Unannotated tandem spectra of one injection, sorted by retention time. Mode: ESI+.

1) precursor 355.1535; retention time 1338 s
m/z       Relative
175.942   3
189.092   3
258.879   3
281.196   2
283.959   3
285.040   3
286.103   3
299.070   46
300.044   16
301.183   3
313.134   4
314.267   2
327.148   2
337.209   8
338.041   4
339.086   2
340.106   100
341.151   45
342.149   4

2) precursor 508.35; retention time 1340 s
m/z       Relative
255.000   3
292.042   9
311.355   36
329.176   100
337.196   5
348.075   14
355.149   18
365.098   11
399.262   46
428.254   11
435.445   8
449.257   22
450.782   5
454.668   26
462.098   41
464.360   8
470.242   14
472.128   4
473.351   71
489.914   37
490.723   70
499.294   22

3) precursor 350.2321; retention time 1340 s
m/z       Relative
174.979   8
178.161   8
179.052   13
203.044   9
231.171   6
255.132   7
259.145   23
272.283   10
277.191   57
280.143   6
284.715   9
291.127   9
297.116   6
298.259   10
304.982   7
309.014   21
309.912   24
314.953   18
316.087   51
333.160   100
334.222   43
335.408   6

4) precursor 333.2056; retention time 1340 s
m/z       Relative
137.015   6
139.175   6
145.021   4
154.913   18
155.911   7
162.008   7
175.887   4
186.127   7
203.074   4
204.188   7
222.277   5
224.088   4
235.229   6
252.243   5
253.023   16
275.218   8
288.174   4
289.190   7
297.997   27
304.358   5
316.156   100
316.914   5

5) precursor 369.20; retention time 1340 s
m/z       Relative
148.927   6
173.080   5
189.037   8
213.092   9
218.892   8
230.058   4
233.196   5
256.181   5
257.098   30
258.061   8
301.138   5
313.239   7
323.042   13
324.181   11
327.069   66
327.997   17
336.992   18
350.102   7
351.173   100
352.013   12
353.966   10
359.082   4

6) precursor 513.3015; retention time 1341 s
m/z       Relative
175.012   10
185.050   33
305.268   14
346.198   9
351.188   10
374.820   16
379.131   16
382.676   9
386.102   35
432.975   18
434.931   18
438.879   34
457.696   10
458.923   9
467.140   11
475.067   8
477.057   36
485.291   21
495.152   100
495.814   10
498.104   38
504.043   11

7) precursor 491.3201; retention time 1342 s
m/z       Relative
243.296   4
272.872   3
304.867   7
310.988   14
316.914   8
329.373   4
339.233   13
349.255   13
355.188   17
365.129   5
392.998   17
410.816   21
432.481   11
437.327   21
441.200   4
447.291   6
449.447   6
453.792   7
455.240   23
463.694   5
472.940   100
475.309   9

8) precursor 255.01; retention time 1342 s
m/z       Relative
87.898    100
130.054   10
149.106   3
170.017   3
171.067   10
195.069   6
205.195   4
209.145   3
210.215   3
211.066   5
212.136   4
213.043   8
214.020   5
219.213   3
221.117   3
226.033   5
227.153   3
234.234   9
235.152   3
236.240   4
237.209   60
239.964   4

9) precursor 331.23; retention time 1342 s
m/z       Relative
161.082   7
169.038   11
181.127   6
195.109   16
198.024   12
215.008   7
216.927   14
219.188   7
239.263   7
253.156   8
257.148   12
263.142   10
271.273   9
281.226   23
290.021   11
295.063   21
299.160   58
301.216   6
303.313   12
308.280   7
313.128   100
321.876   6

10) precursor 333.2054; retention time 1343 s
m/z       Relative
139.041   7
155.152   6
161.024   7
163.034   6
169.113   4
177.063   5
202.962   18
204.980   4
220.899   10
229.075   4
250.960   7
261.119   5
269.239   8
273.256   5
278.834   4
279.337   5
288.915   4
297.028   26
298.224   4
301.271   4
315.140   100
333.210   12

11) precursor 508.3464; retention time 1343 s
m/z       Relative
197.193   10
235.120   5
256.248   4
281.192   3
284.118   3
289.087   5
312.325   16
317.030   6
329.268   51
329.934   100
346.250   8
381.199   6
382.208   21
393.360   18
399.373   5
400.200   3
474.123   18
477.038   3
490.544   3
491.186   47
491.966   71
501.372   6

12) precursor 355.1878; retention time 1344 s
m/z       Relative
102.912   61
104.046   5
174.859   100
176.093   34
240.789   5
248.149   5
257.195   10
273.263   7
284.046   7
285.184   8
299.199   6
309.186   6
313.221   45
313.959   6
317.184   7
319.269   12
324.905   11
327.111   14
336.228   11
337.093   66
337.874   12
340.280   47

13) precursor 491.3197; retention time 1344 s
m/z       Relative
143.117   26
175.011   34
242.080   72
258.167   7
287.167   5
289.112   54
311.386   19
313.242   92
328.950   34
337.139   17
353.259   44
357.044   15
393.232   35
410.046   21
424.289   22
427.212   67
446.728   39
455.970   95
460.974   45
474.436   100
475.041   14

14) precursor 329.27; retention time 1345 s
m/z       Relative
171.149   4
185.072   4
187.109   3
188.225   3
202.977   3
219.181   32
234.823   3
237.190   89
247.963   4
249.079   18
251.229   3
255.098   45
263.056   2
270.848   2
279.296   5
283.101   3
287.105   5
293.261   2
297.069   15
311.254   100
312.243   2
315.277   3

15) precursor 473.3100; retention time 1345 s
m/z       Relative
219.124   6
227.926   6
258.851   7
279.249   6
281.339   9
291.291   8
311.269   79
314.253   12
327.232   5
333.094   8
345.200   6
361.305   7
363.139   5
381.208   21
413.193   36
419.369   11
431.059   31
432.184   5
437.274   44
441.211   13
454.197   11
455.272   100

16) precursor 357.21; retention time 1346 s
m/z       Relative
153.059   3
184.901   3
211.041   4
213.146   3
225.125   5
227.232   3
231.007   6
237.226   3
249.129   4
265.030   9
283.176   7
285.012   6
293.270   5
301.206   10
302.094   4
303.198   7
311.348   6
312.331   3
321.233   28
325.251   5
338.265   3
339.192   100

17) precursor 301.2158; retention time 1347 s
m/z       Relative
130.953   7
145.081   7
147.018   6
159.050   11
161.142   7
173.121   13
187.083   18
195.067   6
199.036   12
200.970   11
207.106   7
209.103   8
213.176   8
215.138   6
237.078   31
239.056   7
241.103   26
255.170   31
259.206   10
265.190   58
273.256   6
283.129   100

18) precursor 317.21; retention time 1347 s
m/z       Relative
125.017   4
159.200   4
172.996   7
176.871   7
178.123   4
185.146   4
186.991   6
187.909   6
215.102   6
223.188   4
225.165   4
243.188   6
253.116   4
257.111   6
259.225   6
267.166   6
270.998   10
273.176   5
281.154   31
289.289   7
299.160   100
317.210   8

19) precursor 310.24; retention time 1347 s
m/z       Relative
119.075   4
140.047   15
141.035   3
145.071   3
155.104   2
156.099   3
159.139   3
166.130   6
168.996   3
180.074   3
196.193   3
215.152   9
228.123   5
232.244   3
233.155   96
250.222   29
251.100   36
268.302   100
269.215   10
274.202   6
282.333   6
292.200   59

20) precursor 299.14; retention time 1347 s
m/z       Relative
98.994    3
120.910   6
125.135   7
129.026   9
157.194   4
165.047   5
174.991   100
178.948   6
199.160   6
203.214   19
224.859   3
229.143   5
237.051   4
239.215   15
243.221   4
253.233   10
257.121   5
263.146   26
267.127   8
280.204   4
281.158   89
282.109   3

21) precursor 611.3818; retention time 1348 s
m/z       Relative
210.907   73
223.192   14
307.124   100
325.098   44
330.670   10
348.002   7
357.207   7
380.406   7
383.346   28
388.100   7
392.980   9
423.369   19
429.714   10
479.164   48
486.914   7
510.849   7
519.105   8
551.391   10
566.175   22
574.933   30
575.557   25
593.311   20

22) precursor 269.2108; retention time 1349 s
m/z       Relative
155.040   16
155.996   25
224.050   2
225.945   4
229.010   2
234.285   2
252.102   100

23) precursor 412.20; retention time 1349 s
m/z       Relative
157.065   14
291.177   19
305.945   40
317.281   19
320.390   12
330.075   13
331.169   19
351.295   52
352.402   70
356.013   13
358.701   39
361.304   21
365.315   19
366.000   13
369.351   14
370.243   53
371.087   19
375.404   66
379.231   71
380.202   27
385.230   19
394.209   100

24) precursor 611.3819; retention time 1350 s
m/z       Relative
211.055   26
252.819   7
307.254   83
308.206   100
325.171   11
327.036   4
378.904   4
383.155   13
384.187   15
414.202   8
421.069   7
423.957   4
469.770   9
480.219   27
556.265   9
569.447   8
576.107   8
576.678   15
577.243   16
580.215   6
594.365   31
595.142   19

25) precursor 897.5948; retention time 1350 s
m/z       Relative
281.199   26
537.279   14
547.583   5
610.760   26
742.727   81
782.191   79
837.473   100
839.261   41

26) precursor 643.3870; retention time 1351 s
m/z       Relative
255.217   5
287.138   13
339.144   10
355.260   12
357.205   16
367.278   9
373.157   50
374.170   6
375.215   7
391.177   100
392.133   8
459.240   40
487.234   6
511.060   10
529.248   5
530.136   5
545.436   11
558.395   17
562.595   6
607.205   9
624.171   7
625.197   91

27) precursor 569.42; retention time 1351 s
m/z       Relative
195.049   5
281.296   5
293.310   6
297.239   3
299.194   7
303.128   7
307.166   4
311.295   4
333.269   4
359.336   6
369.346   3
403.363   6
411.258   7
439.366   4
453.292   9
455.501   6
457.389   7
509.471   6
515.428   11
532.821   4
533.354   23
551.315   100

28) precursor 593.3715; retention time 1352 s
m/z       Relative
275.255   3
307.115   19
323.179   3
324.044   3
325.108   14
359.834   2
465.298   3
479.219   100
557.183   2
575.202   96
575.766   8

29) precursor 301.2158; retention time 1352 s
m/z       Relative
131.042   9
135.051   9
145.045   13
159.022   17
173.066   20
185.188   9
187.088   15
199.139   16
201.158   14
221.173   11
223.112   14
224.136   9
237.178   44
238.093   26
241.149   30
242.192   17
255.158   38
256.149   25
265.212   53
266.222   39
283.173   100
284.160   70

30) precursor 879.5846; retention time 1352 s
m/z       Relative
394.155   40
673.281   32
708.951   20
727.511   55
757.120   35
763.214   100
835.450   22
860.645   86

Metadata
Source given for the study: sea water
Mass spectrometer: TSQ Vantage (Thermo Scientific)
Material: surface seawater
Method: reverse phase LC, TSQ Vantage SRM, ESI
Setting: coastal bay, surface water
Dataset: MetaboLights MTBLS293 - GNPS Metabolites from surface seawater collected in Narragansett Bay
Accession: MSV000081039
